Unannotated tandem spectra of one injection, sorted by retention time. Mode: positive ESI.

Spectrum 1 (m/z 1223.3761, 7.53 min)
240.959	92
241.953	29
242.953	73
409.146	182
410.146	36
411.144	88
412.147	33
437.795	28
537.394	27
538.398	31
539.388	29
577.333	999
578.337	336
579.333	442
580.334	198
581.339	47
618.351	32
708.231	27
709.383	245
710.383	102
711.377	109
712.380	38

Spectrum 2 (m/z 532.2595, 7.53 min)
104.993	301
115.019	320
130.008	256
133.034	263
143.016	999
158.970	307
189.107	307
198.147	320
204.139	282
210.995	263
281.133	269
329.209	288
335.213	307
349.110	301
385.177	269
420.255	295
423.209	320
472.341	263
482.364	282
529.386	813
530.376	371
530.408	737

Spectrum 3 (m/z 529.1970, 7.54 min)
101.140	561
104.998	424
115.017	561
115.060	876
116.027	479
133.060	575
143.016	999
207.058	534
218.146	438
235.099	493
259.120	643
305.177	438
315.233	698
326.837	465
404.785	561
407.280	534
420.422	506
464.377	602
467.350	424
484.408	506
527.387	547
527.432	520

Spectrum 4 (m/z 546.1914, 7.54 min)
162.929	606
179.028	573
188.069	527
190.979	483
192.937	539
204.966	449
208.973	483
233.010	618
234.958	999
238.969	483
240.945	494
276.153	438
294.152	449
302.176	595
322.162	729
322.737	561
329.104	472
334.240	483
416.262	527
421.308	449
432.229	472
543.381	663

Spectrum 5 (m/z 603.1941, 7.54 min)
164.158	124
189.105	121
192.931	132
206.120	124
207.099	130
223.147	270
234.961	121
273.208	138
274.096	141
288.192	149
307.212	160
325.211	323
339.959	127
345.183	127
353.770	132
409.261	461
439.133	124
521.385	171
535.655	124
537.390	999
538.405	193
543.391	210

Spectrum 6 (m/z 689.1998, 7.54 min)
134.967	310
173.079	720
189.899	364
191.110	372
226.946	372
231.187	356
249.164	341
270.186	310
271.031	356
272.159	333
288.195	325
316.124	318
318.166	325
384.071	410
411.137	310
521.207	310
537.392	999
574.370	318
603.405	318
621.952	403
631.444	356
687.495	349

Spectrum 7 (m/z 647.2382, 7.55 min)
121.010	365
135.004	336
147.117	533
190.118	386
235.051	934
239.122	336
254.060	343
277.978	336
291.115	693
298.160	336
329.175	656
340.175	445
347.177	999
348.180	350
385.241	365
441.292	810
442.299	350
444.306	372
478.250	350
591.410	598
624.107	343
645.410	620

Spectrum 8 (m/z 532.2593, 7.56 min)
100.882	291
105.001	322
115.020	354
119.051	409
143.015	999
145.012	299
153.055	346
161.032	378
172.111	307
174.127	440
193.041	322
233.073	322
253.074	315
263.130	385
301.215	338
322.765	330
355.261	299
435.183	338
485.366	299
511.406	417
513.614	440
529.373	621

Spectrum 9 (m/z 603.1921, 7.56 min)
150.093	175
163.119	175
178.126	171
223.146	332
239.094	171
245.074	182
259.126	161
273.164	182
273.194	161
326.234	196
409.260	185
409.269	168
437.333	168
487.302	161
521.395	461
535.875	164
537.391	999
538.388	500
539.386	175
544.379	276
545.371	164
586.408	189

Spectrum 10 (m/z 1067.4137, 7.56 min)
313.180	127
354.162	145
371.179	119
373.311	116
437.673	129
537.392	533
539.392	129
542.382	134
549.340	140
551.403	214
552.413	137
553.250	140
553.365	999
554.370	435
555.379	311
556.315	148
556.364	177
557.353	119
558.369	169
585.917	111
732.513	116
769.468	119

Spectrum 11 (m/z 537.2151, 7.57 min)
120.022	161
133.069	155
137.060	255
138.058	158
145.015	220
147.048	251
177.060	149
193.049	248
204.136	208
213.079	199
224.035	146
253.825	149
285.868	161
369.207	999
370.218	251
373.292	149
425.197	192
426.234	161
436.389	149
475.300	199
530.307	161
535.325	850

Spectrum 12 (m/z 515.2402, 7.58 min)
105.000	84
106.995	19
115.021	250
117.017	51
132.982	20
133.031	64
139.074	33
142.889	20
142.966	20
143.016	999
144.020	136
145.013	42
146.022	19
147.039	21
161.028	107
165.057	23
167.067	33
186.095	24
213.083	25
215.184	28
235.062	38
236.061	20

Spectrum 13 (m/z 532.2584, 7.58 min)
115.020	504
120.092	515
141.072	504
143.016	999
145.009	535
165.054	686
168.072	525
181.050	464
211.062	464
213.072	454
236.018	596
248.056	464
266.125	494
267.123	515
287.790	515
496.303	515
528.864	464
529.363	868
529.405	777
530.369	747
530.387	605
530.411	464

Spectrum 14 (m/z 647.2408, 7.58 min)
121.019	398
130.160	188
133.105	192
147.114	571
161.127	297
174.080	210
217.057	222
235.051	458
272.139	192
291.115	894
292.115	447
347.175	999
385.232	252
423.222	195
441.297	571
442.284	188
472.265	210
473.268	244
532.275	383
537.391	391
587.400	293
644.406	372

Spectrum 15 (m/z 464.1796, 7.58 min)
109.099	356
133.099	356
136.112	395
145.104	759
149.103	705
150.098	441
158.872	380
163.118	480
190.124	914
191.104	666
192.106	395
194.083	333
208.135	457
219.102	565
219.167	356
232.123	364
250.141	999
251.141	333
292.083	349
306.197	387
307.194	380
461.294	403

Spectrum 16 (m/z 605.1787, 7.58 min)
124.108	122
150.088	96
213.925	91
228.150	108
247.223	96
252.126	94
273.109	103
277.140	117
305.135	101
354.230	101
404.689	105
431.265	105
443.758	112
487.341	98
502.293	91
537.388	999
538.401	241
539.395	164
540.404	161
543.372	227
603.395	229
603.595	103

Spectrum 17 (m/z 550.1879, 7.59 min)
97.053	265
108.108	361
116.048	299
123.070	293
128.043	299
175.107	350
175.124	288
189.127	305
232.172	265
260.165	260
262.140	305
276.156	999
280.150	254
304.154	412
322.166	361
360.197	429
360.232	277
378.200	265
379.238	299
490.044	361
527.958	390
547.368	277

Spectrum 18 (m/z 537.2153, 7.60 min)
121.064	330
147.054	231
167.067	235
170.055	215
175.037	269
204.135	308
205.144	238
208.134	346
213.074	473
229.066	223
236.127	469
279.158	311
363.187	277
369.202	915
371.190	284
425.211	546
476.325	242
477.306	354
478.338	265
479.264	292
524.229	235
535.327	999

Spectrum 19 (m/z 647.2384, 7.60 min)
147.116	999
189.160	202
207.142	195
235.050	484
236.060	286
276.117	269
291.113	797
292.113	252
347.174	733
348.183	209
349.181	299
385.228	272
386.229	232
403.230	202
441.293	878
449.268	192
472.275	266
532.291	323
534.292	205
584.400	252
644.413	397
645.433	484

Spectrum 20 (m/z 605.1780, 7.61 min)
97.073	307
151.095	284
223.101	319
224.963	266
231.154	278
246.107	290
251.143	301
252.138	278
269.153	290
274.149	284
282.283	290
306.162	278
311.156	538
330.196	284
424.177	272
496.361	296
525.291	296
537.341	349
537.396	999
538.397	455
603.408	603
603.508	360

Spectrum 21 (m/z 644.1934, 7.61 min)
105.071	277
126.107	333
137.007	494
147.118	988
159.024	283
189.165	455
215.111	283
228.128	283
235.049	644
280.145	344
291.115	633
319.118	344
347.174	999
385.231	283
441.204	289
441.290	660
473.276	505
534.307	411
584.371	455
584.418	488
585.380	344
591.382	283

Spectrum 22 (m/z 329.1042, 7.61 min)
116.931	500
134.946	479
140.069	489
144.935	437
146.934	458
151.117	437
153.024	572
162.935	999
164.955	375
166.952	406
169.008	552
172.930	468
180.954	874
197.069	458
206.978	468
211.869	375
224.993	406
230.997	448
232.002	385
240.281	458
255.007	395
299.143	448

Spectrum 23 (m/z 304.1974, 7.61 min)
112.986	366
118.946	317
128.955	146
132.943	341
212.234	999
213.244	252
213.750	97
216.984	284
245.006	203
248.141	260
262.156	187
274.116	252
283.932	41

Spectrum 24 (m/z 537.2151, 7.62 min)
118.064	200
149.060	629
153.054	187
163.112	197
167.070	330
168.074	204
177.054	255
193.047	435
195.065	524
208.131	245
213.076	999
223.006	184
250.142	180
324.120	190
365.188	411
369.211	360
421.260	282
424.212	258
476.299	187
477.316	921
478.327	404
535.317	184

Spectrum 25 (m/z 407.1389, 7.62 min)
109.099	380
145.007	409
146.969	428
150.096	590
151.151	419
173.189	390
176.984	285
183.024	685
206.981	323
210.989	400
223.012	323
259.053	380
287.115	466
295.148	999
295.160	799
296.159	304
298.372	219
326.280	86
327.341	162
327.730	143
362.148	380
405.330	438

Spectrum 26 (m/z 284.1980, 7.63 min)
102.091	605
112.116	787
116.109	863
170.198	893
173.173	636
186.198	999
198.253	500
200.197	500
220.061	651
223.131	515
228.222	621
238.056	575
243.035	984
245.184	394
270.268	151
273.724	242
280.323	500

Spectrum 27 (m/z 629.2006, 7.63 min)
129.063	538
175.064	527
190.094	516
223.145	527
242.009	538
245.121	736
249.173	571
256.273	538
293.221	494
307.193	527
318.166	494
323.161	505
332.206	472
436.293	560
458.307	549
517.294	999
518.279	955
520.308	472
579.318	516
602.409	560
626.343	527
627.065	757

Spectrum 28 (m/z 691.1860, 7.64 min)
107.084	459
110.062	591
125.110	469
157.103	509
157.138	489
173.078	999
199.117	540
214.097	571
219.171	509
231.161	520
242.201	500
273.178	530
277.155	703
307.246	509
314.207	459
389.245	530
465.245	469
473.259	469
503.303	652
506.335	520
537.396	601
662.650	479

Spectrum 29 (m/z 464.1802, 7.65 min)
119.087	381
122.105	343
131.086	343
145.105	579
148.118	366
149.093	999
153.058	404
153.108	404
162.092	366
163.107	381
164.133	427
189.050	351
190.123	648
191.104	465
192.097	366
202.089	374
208.137	359
211.096	359
250.145	999
278.145	420
331.100	351
351.173	336

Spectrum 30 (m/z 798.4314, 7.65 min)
112.922	155
143.015	999
145.014	298
194.924	189
216.205	131
220.969	143
230.998	162
267.094	162
284.293	583
329.214	194
377.168	126
460.269	138
509.148	126
537.395	186
543.367	269
543.867	181
544.362	203
548.357	148
679.339	131
749.355	157
750.358	138
751.361	135

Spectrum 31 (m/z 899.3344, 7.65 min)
97.065	50
143.013	47
175.078	60
185.900	50
193.053	56
221.111	49
245.134	53
253.110	46
333.296	50
369.783	48
385.183	67
385.236	107
389.293	46
431.770	49
478.339	49
536.449	47
537.396	999
538.396	243
539.402	149
540.399	59
684.379	47
745.599	47

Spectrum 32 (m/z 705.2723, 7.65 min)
124.059	702
187.069	635
225.097	567
226.938	608
230.157	797
235.093	689
249.161	824
251.100	621
254.158	648
261.072	635
268.156	594
283.173	554
293.179	594
295.157	554
519.356	554
537.392	999
569.378	554
591.386	594
600.349	581
621.442	594
701.464	608
702.433	621

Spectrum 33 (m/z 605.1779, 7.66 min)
127.041	105
193.059	92
217.104	101
233.120	99
242.167	99
247.073	99
287.062	105
297.195	114
303.025	94
312.167	114
323.167	128
387.261	123
518.268	107
521.394	105
537.330	152
537.397	999
538.398	367
539.346	150
539.392	190
602.346	96
602.437	96
603.393	139

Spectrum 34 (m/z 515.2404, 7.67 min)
98.949	14
105.000	300
106.003	21
106.996	13
109.089	13
115.021	376
116.022	21
119.016	27
133.032	83
134.032	20
134.838	12
137.054	15
142.915	12
143.016	999
144.019	115
145.012	74
161.027	59
193.046	16
211.062	17
301.210	14
329.214	13
356.704	14

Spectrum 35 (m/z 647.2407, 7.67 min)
121.014	137
147.116	629
189.164	166
235.050	360
256.162	134
284.146	317
289.108	123
291.113	999
292.117	180
326.156	118
329.170	121
344.160	209
347.176	910
403.240	121
441.293	261
456.296	128
568.421	224
584.387	217
590.399	487
591.387	234
644.418	358
645.415	124

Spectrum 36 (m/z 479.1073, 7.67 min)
111.081	509
128.068	817
160.036	744
172.114	817
186.829	817
199.027	708
235.047	291
309.115	563
347.157	254
354.160	690
366.979	91
367.211	654
405.022	999
421.015	527
461.962	399
463.344	672
466.077	127
469.051	545
476.295	563
477.116	363
477.307	708

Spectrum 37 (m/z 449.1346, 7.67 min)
117.019	861
131.068	586
188.099	810
243.721	655
259.838	655
265.720	723
290.175	431
305.167	723
315.361	655
333.684	465
334.196	758
334.223	758
337.163	999
338.178	896
350.119	586
380.153	603
385.227	689
447.300	413
447.346	672

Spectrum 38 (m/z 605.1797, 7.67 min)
130.074	145
131.093	166
165.055	145
176.995	142
180.007	159
184.116	149
193.158	152
274.143	149
281.160	145
310.320	145
326.219	187
346.282	173
362.922	145
441.175	169
491.222	149
535.310	159
537.390	999
538.395	615
539.352	145
539.393	235
540.407	145
573.327	149

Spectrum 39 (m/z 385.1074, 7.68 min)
108.149	98
111.090	450
115.032	568
126.029	999
150.086	431
244.091	803
324.324	215
325.314	783
354.418	470

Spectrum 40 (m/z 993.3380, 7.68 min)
137.005	46
161.037	47
226.964	60
233.910	47
237.838	50
351.132	47
359.846	53
369.210	75
383.128	49
419.240	50
478.338	47
479.267	566
479.333	44
480.275	318
481.271	71
497.257	58
537.393	999
538.276	45
538.402	361
539.395	145
540.126	45
697.583	55

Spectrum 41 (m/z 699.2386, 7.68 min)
115.017	749
154.864	999
191.103	883
203.111	883
230.057	699
241.124	733
249.158	699
273.223	816
278.135	733
279.248	749
307.162	783
310.166	699
320.149	716
334.168	799
337.181	749
379.215	816
471.287	733
471.369	699
537.398	733
643.434	932
661.517	749
662.209	783

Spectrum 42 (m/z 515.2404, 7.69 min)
96.979	12
105.001	177
106.006	13
106.998	28
111.962	14
114.904	13
115.021	326
116.027	23
117.020	38
119.013	57
120.022	12
126.946	13
133.032	125
136.828	13
143.016	999
144.018	55
144.047	13
145.013	39
161.027	88
163.019	19
177.919	17
299.298	13

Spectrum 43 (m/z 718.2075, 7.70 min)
152.116	337
198.082	337
208.168	382
228.917	350
249.105	974
260.161	407
271.177	356
277.110	776
279.148	344
284.138	363
288.162	375
292.159	573
293.171	999
294.177	509
337.127	490
392.266	363
486.287	458
537.427	401
537.471	344
546.305	452
658.421	541
716.447	483

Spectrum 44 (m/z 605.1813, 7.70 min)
154.052	107
241.102	102
278.892	98
283.283	83
285.276	78
290.165	83
322.201	94
407.838	126
449.744	85
486.060	87
490.255	98
507.400	100
535.318	91
537.393	999
538.410	246
539.407	411
540.387	78
540.419	85
562.384	91
583.708	120
600.021	104
603.401	131

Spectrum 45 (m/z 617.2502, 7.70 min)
165.932	232
167.073	260
170.940	418
204.984	237
206.088	265
222.947	539
240.956	999
242.957	618
260.033	242
261.016	260
284.158	260
314.912	260
319.150	279
333.134	344
335.226	372
361.231	297
409.140	520
417.265	237
421.267	400
549.344	377
577.334	437
578.338	242

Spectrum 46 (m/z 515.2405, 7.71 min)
105.001	121
105.036	16
106.001	18
107.016	12
109.974	10
115.022	311
116.024	13
117.016	24
119.016	26
132.887	11
133.031	122
133.061	10
134.035	11
143.016	999
144.019	88
145.014	48
161.027	66
162.028	16
163.022	17
170.067	10
218.982	10

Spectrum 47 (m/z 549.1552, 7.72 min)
151.073	398
161.059	217
179.070	292
185.079	519
186.083	204
197.078	276
197.130	136
198.083	182
207.064	239
225.075	638
321.128	171
377.177	283
381.146	143
433.256	178
437.211	999
438.212	285
439.224	428
440.235	178
489.311	257
490.308	187
491.333	234
493.276	159

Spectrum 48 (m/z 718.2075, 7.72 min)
131.095	262
159.080	266
182.128	253
258.146	375
259.090	384
260.155	288
270.145	484
277.100	415
282.145	467
288.157	493
334.161	528
347.145	240
486.286	323
487.290	366
490.241	257
537.391	502
538.377	332
596.447	284
656.409	353
658.431	999
659.427	336
716.429	406

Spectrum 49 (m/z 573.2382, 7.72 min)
144.011	356
159.075	348
177.089	348
181.023	401
189.154	356
205.084	416
240.956	590
251.090	575
349.170	605
409.153	999
435.200	348
445.297	507
460.298	371
461.302	409
462.287	636
463.230	560
489.299	643
515.340	492
516.331	500
528.387	348
550.440	356
570.306	393

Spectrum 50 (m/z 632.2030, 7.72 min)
159.079	206
161.097	130
177.091	188
187.073	411
205.084	825
209.080	159
215.069	130
223.095	220
233.082	610
251.090	999
269.099	544
293.177	153
307.147	123
325.165	272
347.151	128
459.276	139
463.236	250
464.223	126
515.325	130
516.349	167
572.381	171
575.353	676

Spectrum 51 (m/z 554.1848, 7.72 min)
123.935	153
137.063	166
140.078	147
147.087	166
161.059	147
169.046	147
179.070	269
185.081	999
233.077	219
251.091	147
267.078	294
316.078	153
368.196	153
379.213	266
439.217	332
440.236	222
491.332	204
492.329	269
501.811	150
551.349	908
551.625	163
552.357	560

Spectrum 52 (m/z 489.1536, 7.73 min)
163.160	206
177.108	233
227.114	206
251.121	246
265.074	240
266.069	266
286.056	266
327.045	240
330.166	273
333.214	253
366.375	213
377.186	999
377.251	266
378.186	386
378.222	226
379.218	286
460.360	326
460.384	306
486.373	253
486.516	253
487.332	400
487.367	386

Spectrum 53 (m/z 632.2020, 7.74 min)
147.076	220
187.072	546
191.067	352
205.087	680
209.079	359
233.079	633
244.139	232
251.091	999
269.102	868
293.172	211
323.165	235
325.164	192
403.205	230
458.266	225
463.229	302
518.260	218
519.287	197
569.378	225
572.386	539
573.399	199
575.355	760
630.398	347

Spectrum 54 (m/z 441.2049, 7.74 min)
110.007	330
133.098	491
143.076	330
145.107	321
150.110	348
152.121	544
159.115	419
183.096	392
197.133	464
215.117	392
239.251	491
241.838	491
253.274	437
262.259	348
280.146	410
285.220	348
309.884	330
317.878	464
329.002	330
339.001	375
438.328	473
439.359	999

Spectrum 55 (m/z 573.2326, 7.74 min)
143.019	483
155.942	471
193.124	516
240.960	988
247.085	449
294.250	539
297.252	471
332.245	584
350.129	471
376.162	539
377.247	561
403.211	853
409.151	483
459.022	460
460.264	651
461.311	696
462.300	471
463.218	460
464.266	999
509.567	494
515.338	528
543.379	471

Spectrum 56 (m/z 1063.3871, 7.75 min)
207.066	54
225.074	155
263.124	31
337.208	35
377.185	34
433.255	37
436.812	26
437.216	50
489.317	122
490.317	34
493.275	34
505.943	27
537.389	48
538.390	27
545.367	38
546.323	33
549.337	999
550.340	363
551.349	158
552.346	40
552.426	43
553.361	105

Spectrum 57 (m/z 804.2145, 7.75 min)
160.113	453
260.152	571
268.167	999
286.183	520
296.163	638
329.109	839
332.190	453
342.175	604
415.171	604
469.278	479
509.144	579
537.393	789
543.362	672
543.871	479
544.874	965
549.337	479
572.326	621
744.451	915
749.338	588
751.358	462
802.446	613
802.479	646

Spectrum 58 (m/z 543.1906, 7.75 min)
105.069	271
133.064	277
151.074	256
161.055	661
179.071	394
180.077	307
180.941	415
189.054	338
202.980	261
207.064	589
220.099	271
221.004	261
225.076	999
234.955	271
240.123	307
261.019	251
281.126	256
329.103	374
357.158	251
370.260	287
540.395	681
541.400	692

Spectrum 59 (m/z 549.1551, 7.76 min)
105.071	87
133.064	520
135.042	73
135.077	70
151.075	200
161.060	806
162.062	108
179.069	401
180.075	104
183.064	78
189.053	354
197.079	77
207.064	412
225.075	999
226.082	97
281.140	89
377.192	265
433.248	96
437.213	185
438.219	72
489.318	508
490.322	178

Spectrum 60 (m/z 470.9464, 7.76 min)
114.088	42
116.053	370
117.056	52
118.047	48
128.143	44
134.066	44
152.136	53
155.104	44
170.101	42
171.788	42
172.115	999
173.115	133
174.112	138
208.074	117
209.076	46
219.049	42
256.031	49
268.033	67
269.029	53
286.040	41
469.309	44
469.378	43

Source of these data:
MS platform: maXis
Sample: run type: standard; method: Bruker maXis qTOF, positive ESI, C18 reversed phase LC-MS/MS; material: natural product library compound MLS001158244
Project: NIH Natural Products Library
